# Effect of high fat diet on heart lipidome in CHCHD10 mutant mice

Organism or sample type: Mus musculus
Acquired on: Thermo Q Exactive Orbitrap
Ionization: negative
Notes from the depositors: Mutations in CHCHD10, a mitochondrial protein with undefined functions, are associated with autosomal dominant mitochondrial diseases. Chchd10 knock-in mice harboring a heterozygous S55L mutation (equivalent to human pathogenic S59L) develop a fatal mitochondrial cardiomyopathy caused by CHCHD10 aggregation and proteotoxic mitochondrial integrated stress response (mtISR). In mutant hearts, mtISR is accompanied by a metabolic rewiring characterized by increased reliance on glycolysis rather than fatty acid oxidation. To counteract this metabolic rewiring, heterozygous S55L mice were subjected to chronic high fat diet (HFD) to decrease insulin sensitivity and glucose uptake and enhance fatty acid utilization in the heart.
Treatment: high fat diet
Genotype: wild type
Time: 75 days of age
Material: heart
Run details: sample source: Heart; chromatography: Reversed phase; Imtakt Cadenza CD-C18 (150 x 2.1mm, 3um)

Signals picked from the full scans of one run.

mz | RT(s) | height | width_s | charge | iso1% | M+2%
231.9321 | 9 | 2.8e5 | 5 | - | - | -
249.9786 | 9 | 2.5e5 | 6 | - | - | -
235.9266 | 9 | 2.2e5 | 9 | - | - | -
494.7910 | 9 | 6.6e4 | 5 | - | - | -
225.8979 | 9 | 5.5e4 | 6 | - | - | -
336.8594 | 10 | 1.6e5 | 9 | - | - | -
232.7644 | 11 | 1.0e5 | 9 | - | - | -
234.7620 | 11 | 7.8e4 | 9 | - | - | -
466.8175 | 11 | 6.8e4 | 13 | - | - | -
230.7667 | 11 | 6.3e4 | 9 | - | - | -
320.8869 | 14 | 1.1e5 | 40 | - | - | -
304.9148 | 83 | 1.0e5 | 96 | 1 | 7 | -
690.0286 | 107 | 7.8e4 | 6 | 1 | 16 | -
696.0457 | 107 | 5.5e4 | 5 | - | - | -
628.0578 | 108 | 2.6e5 | 6 | 1 | 18 | -
325.0150 | 109 | 3.2e5 | 7 | - | - | -
613.1410 | 109 | 3.1e5 | 6 | 1 | 18 | -
560.0809 | 109 | 2.9e5 | 6 | - | - | -
430.9925 | 109 | 2.3e5 | 5 | - | - | -
311.1694 | 109 | 2.1e5 | 102 | 1 | 20 | -
325.1850 | 109 | 2.0e5 | 96 | 1 | 17 | -
446.9656 | 109 | 1.4e5 | 4 | - | - | -
686.1423 | 109 | 1.2e5 | 6 | - | - | -
339.2005 | 109 | 1.1e5 | 45 | - | - | -
629.1364 | 109 | 7.6e4 | 5 | - | - | -
248.9223 | 109 | 6.0e4 | 4 | - | - | -
618.0859 | 109 | 5.8e4 | 6 | - | - | -
354.0615 | 109 | 5.4e4 | 5 | - | - | -
576.0758 | 111 | 7.0e5 | 4 | - | - | -
533.1062 | 111 | 6.4e5 | 7 | 1 | 19 | -
333.0597 | 111 | 5.8e5 | 5 | - | - | -
542.0702 | 111 | 5.0e5 | 5 | 1 | 15 | -
314.0192 | 111 | 4.7e5 | 5 | - | - | -
716.0854 | 111 | 4.7e5 | 5 | - | - | -
565.0486 | 111 | 4.6e5 | 6 | 1 | 17 | -
445.0535 | 111 | 3.4e5 | 6 | - | - | -
231.9318 | 111 | 3.4e5 | 4 | - | - | -
239.0345 | 111 | 3.4e5 | 5 | - | - | -
405.0742 | 111 | 2.1e5 | 4 | - | - | -
544.0759 | 111 | 2.0e5 | 5 | - | - | -
572.1155 | 111 | 2.0e5 | 5 | - | - | -
717.0658 | 111 | 1.9e5 | 5 | - | - | -
611.1440 | 111 | 1.9e5 | 6 | 1 | 18 | -
253.0502 | 111 | 1.4e5 | 5 | - | - | -
429.0647 | 111 | 1.3e5 | 5 | - | - | -
728.1533 | 111 | 1.3e5 | 6 | 1 | 35 | -
353.0482 | 111 | 1.3e5 | 5 | - | - | -
215.0103 | 111 | 1.2e5 | 103 | - | - | -
369.0423 | 111 | 1.1e5 | 5 | - | - | -
662.1582 | 111 | 1.1e5 | 6 | - | - | -
428.0272 | 111 | 9.9e4 | 6 | - | - | -
571.1305 | 111 | 9.5e4 | 6 | - | - | -
595.1430 | 111 | 9.0e4 | 5 | - | - | -
441.9625 | 111 | 8.9e4 | 5 | - | - | -
539.1130 | 111 | 8.6e4 | 4 | - | - | -
1366.9812 | 111 | 8.3e4 | 109 | - | - | -
230.1511 | 111 | 8.0e4 | 6 | - | - | -
290.1727 | 111 | 8.0e4 | 6 | - | - | -
782.1356 | 111 | 7.0e4 | 6 | - | - | -
297.1536 | 111 | 6.7e4 | 106 | - | - | -
1566.9668 | 111 | 6.6e4 | 34 | - | - | -
431.0342 | 111 | 6.5e4 | 4 | - | - | -
315.0331 | 111 | 6.3e4 | 7 | - | - | -
706.0442 | 111 | 5.5e4 | 4 | - | - | -
600.1122 | 111 | 5.5e4 | 5 | - | - | -
324.0943 | 112 | 4.8e5 | 4 | - | - | -
259.0226 | 112 | 4.2e5 | 7 | - | - | -
323.0289 | 112 | 4.0e5 | 6 | - | - | -
325.1076 | 112 | 3.4e5 | 6 | - | - | -
337.0780 | 112 | 3.3e5 | 5 | - | - | -
308.0991 | 112 | 3.2e5 | 5 | - | - | -
732.0568 | 112 | 3.1e5 | 5 | - | - | -
298.0241 | 112 | 3.1e5 | 4 | - | - | -
300.0399 | 112 | 2.9e5 | 5 | - | - | -
254.0343 | 112 | 2.4e5 | 6 | - | - | -
582.1916 | 112 | 2.2e5 | 6 | - | - | -
633.2041 | 112 | 1.9e5 | 5 | - | - | -
733.0382 | 112 | 1.5e5 | 5 | - | - | -
289.0332 | 112 | 1.5e5 | 6 | - | - | -
322.0449 | 112 | 1.3e5 | 7 | - | - | -
300.0493 | 112 | 1.2e5 | 6 | - | - | -
540.0533 | 112 | 8.2e4 | 5 | - | - | -
665.2157 | 112 | 7.7e4 | 6 | - | - | -
274.1777 | 112 | 6.9e4 | 6 | - | - | -
293.1765 | 112 | 6.4e4 | 108 | - | - | -
445.0175 | 112 | 6.0e4 | 6 | - | - | -
1266.9874 | 112 | 5.5e4 | 108 | - | - | -
229.0120 | 113 | 5.0e5 | 14 | - | - | -
225.0996 | 113 | 4.4e5 | 7 | - | - | -
252.0662 | 113 | 2.0e5 | 5 | - | - | -
437.0099 | 113 | 1.7e5 | 7 | - | - | -
236.0237 | 113 | 1.3e5 | 6 | - | - | -
549.1679 | 113 | 9.3e4 | 4 | - | - | -
219.0150 | 113 | 9.1e4 | 49 | - | - | -
1466.9754 | 113 | 9.0e4 | 109 | - | - | -
555.0870 | 113 | 7.6e4 | 7 | - | - | -
239.1152 | 113 | 7.3e4 | 6 | - | - | -
436.0255 | 113 | 7.3e4 | 5 | - | - | -
233.1552 | 113 | 5.5e4 | 108 | - | - | -
258.0621 | 114 | 5.5e5 | 7 | - | - | -
